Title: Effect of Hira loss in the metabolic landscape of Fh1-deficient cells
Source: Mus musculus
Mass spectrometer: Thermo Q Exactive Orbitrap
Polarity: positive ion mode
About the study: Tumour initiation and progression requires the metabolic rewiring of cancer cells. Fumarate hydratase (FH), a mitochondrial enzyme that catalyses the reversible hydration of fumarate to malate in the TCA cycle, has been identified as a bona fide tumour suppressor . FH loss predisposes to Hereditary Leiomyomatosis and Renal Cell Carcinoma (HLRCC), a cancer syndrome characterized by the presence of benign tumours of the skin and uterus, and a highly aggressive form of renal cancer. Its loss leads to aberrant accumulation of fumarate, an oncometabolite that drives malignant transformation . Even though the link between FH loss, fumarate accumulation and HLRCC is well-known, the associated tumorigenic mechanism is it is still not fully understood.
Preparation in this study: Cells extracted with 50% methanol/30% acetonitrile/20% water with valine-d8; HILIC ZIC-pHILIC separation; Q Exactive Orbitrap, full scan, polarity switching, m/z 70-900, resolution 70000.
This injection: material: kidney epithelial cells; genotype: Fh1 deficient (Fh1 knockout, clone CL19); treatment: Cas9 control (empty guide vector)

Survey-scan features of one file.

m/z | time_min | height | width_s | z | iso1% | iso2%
418.052 | 9.00 | 4.8e5 | 12 | - | - | -
207.159 | 9.02 | 8.3e5 | 28 | - | - | -
81.017 | 9.02 | 2.1e5 | 9 | - | - | -
215.069 | 9.04 | 1.8e6 | 9 | - | - | -
82.053 | 9.04 | 6.5e5 | 25 | - | - | -
132.036 | 9.04 | 5.7e5 | 13 | - | - | -
127.019 | 9.04 | 5.2e5 | 8 | - | - | -
132.069 | 9.06 | 2.1e6 | 17 | - | - | -
115.050 | 9.06 | 8.3e5 | 12 | - | - | -
86.095 | 9.06 | 6.5e5 | 15 | - | - | -
325.153 | 9.08 | 1.3e6 | 10 | - | - | -
472.265 | 9.08 | 6.1e5 | 8 | - | - | -
87.079 | 9.10 | 8.4e5 | 9 | - | - | -
72.055 | 9.10 | 8.1e5 | 6 | - | - | -
131.082 | 9.12 | 1.7e6 | 13 | - | - | -
81.045 | 9.12 | 1.1e6 | 7 | - | - | -
332.146 | 9.12 | 4.4e5 | 12 | - | - | -
600.266 | 9.15 | 2.2e6 | 9 | - | - | -
523.198 | 9.15 | 1.9e6 | 12 | - | - | -
166.061 | 9.15 | 4.0e5 | 15 | - | - | -
646.281 | 9.17 | 1.4e6 | 9 | - | - | -
344.072 | 9.17 | 3.3e5 | 20 | - | - | -
98.983 | 9.19 | 1.9e6 | 10 | - | - | -
86.096 | 9.19 | 1.2e6 | 9 | - | - | -
772.314 | 9.19 | 9.1e5 | 3 | - | - | -
451.187 | 9.19 | 8.7e5 | 6 | - | - | -
627.172 | 9.19 | 3.4e5 | 7 | - | - | -
71.072 | 9.21 | 1.3e6 | 16 | - | - | -
524.202 | 9.23 | 2.9e5 | 6 | - | - | -
258.083 | 9.25 | 1.8e6 | 17 | - | - | -
748.281 | 9.25 | 1.5e6 | 9 | - | - | -
296.065 | 9.25 | 1.2e6 | 9 | - | - | -
102.128 | 9.25 | 1.0e6 | 10 | - | - | -
305.084 | 9.25 | 9.9e5 | 9 | - | - | -
440.061 | 9.27 | 1.3e6 | 13 | - | - | -
386.168 | 9.27 | 6.5e5 | 7 | - | - | -
726.298 | 9.27 | 6.1e5 | 8 | - | - | -
428.215 | 9.27 | 6.0e5 | 7 | - | - | -
536.164 | 9.29 | 6.7e5 | 31 | - | - | -
140.011 | 9.31 | 4.0e5 | 27 | - | - | -
88.076 | 9.33 | 1.5e6 | 38 | - | - | -
702.266 | 9.33 | 1.0e6 | 8 | - | - | -
212.076 | 9.33 | 6.0e5 | 19 | - | - | -
340.153 | 9.35 | 2.2e6 | 8 | - | - | -
86.060 | 9.35 | 1.1e6 | 22 | - | - | -
74.060 | 9.35 | 8.6e5 | 21 | - | - | -
344.034 | 9.35 | 4.9e5 | 28 | - | - | -
84.064 | 9.35 | 4.5e5 | 13 | - | - | -
215.102 | 9.35 | 4.5e5 | 24 | - | - | -
167.101 | 9.35 | 4.5e5 | 29 | - | - | -
286.201 | 9.35 | 4.1e5 | 31 | - | - | -
258.153 | 9.35 | 2.6e5 | 8 | - | - | -
385.196 | 9.35 | 2.1e5 | 8 | - | - | -
169.097 | 9.37 | 3.3e5 | 14 | - | - | -
198.112 | 9.37 | 3.1e5 | 17 | - | - | -
331.200 | 9.37 | 2.8e5 | 5 | - | - | -
270.148 | 9.39 | 1.5e6 | 27 | 1 | 21 | -
212.081 | 9.39 | 1.4e6 | 29 | - | - | -
252.997 | 9.39 | 7.6e5 | 27 | - | - | -
126.055 | 9.39 | 4.6e5 | 17 | - | - | -
217.107 | 9.39 | 4.1e5 | 24 | - | - | -
332.185 | 9.39 | 3.5e5 | 19 | - | - | -
396.168 | 9.39 | 3.1e5 | 6 | - | - | -
422.184 | 9.39 | 2.9e5 | 22 | - | - | -
173.092 | 9.39 | 2.8e5 | 7 | - | - | -
193.133 | 9.39 | 2.8e5 | 3 | - | - | -
280.121 | 9.39 | 2.6e5 | 12 | - | - | -
88.076 | 9.40 | 1.7e6 | 12 | - | - | -
402.143 | 9.40 | 1.0e6 | 22 | 1 | 23 | -
92.016 | 9.40 | 9.0e5 | 10 | - | - | -
316.162 | 9.40 | 6.3e5 | 19 | - | - | -
157.097 | 9.40 | 6.0e5 | 16 | - | - | -
111.055 | 9.40 | 5.5e5 | 23 | - | - | -
212.115 | 9.40 | 5.2e5 | 22 | - | - | -
346.031 | 9.40 | 4.9e5 | 20 | - | - | -
141.113 | 9.40 | 4.9e5 | 16 | - | - | -
187.127 | 9.40 | 4.6e5 | 13 | - | - | -
156.071 | 9.40 | 4.3e5 | 14 | - | - | -
151.096 | 9.40 | 3.8e5 | 27 | - | - | -
394.189 | 9.40 | 3.0e5 | 32 | - | - | -
684.200 | 9.40 | 2.8e5 | 16 | - | - | -
99.055 | 9.40 | 2.8e5 | 10 | - | - | -
224.185 | 9.40 | 2.8e5 | 12 | - | - | -
136.062 | 9.40 | 2.6e5 | 8 | - | - | -
102.091 | 9.40 | 2.6e5 | 6 | - | - | -
206.140 | 9.40 | 2.4e5 | 8 | - | - | -
146.980 | 9.42 | 1.3e6 | 27 | - | - | -
241.154 | 9.42 | 1.0e6 | 23 | - | - | -
157.074 | 9.42 | 8.9e5 | 20 | - | - | -
212.078 | 9.42 | 7.0e5 | 20 | - | - | -
365.206 | 9.42 | 6.1e5 | 21 | - | - | -
401.247 | 9.42 | 4.9e5 | 28 | - | - | -
231.123 | 9.42 | 4.5e5 | 20 | - | - | -
391.283 | 9.42 | 4.5e5 | 17 | - | - | -
578.273 | 9.42 | 4.4e5 | 23 | - | - | -
144.085 | 9.42 | 3.5e5 | 20 | - | - | -
188.175 | 9.42 | 3.5e5 | 19 | - | - | -
375.198 | 9.42 | 3.2e5 | 8 | - | - | -
168.113 | 9.42 | 3.0e5 | 27 | - | - | -
370.233 | 9.42 | 2.9e5 | 12 | - | - | -
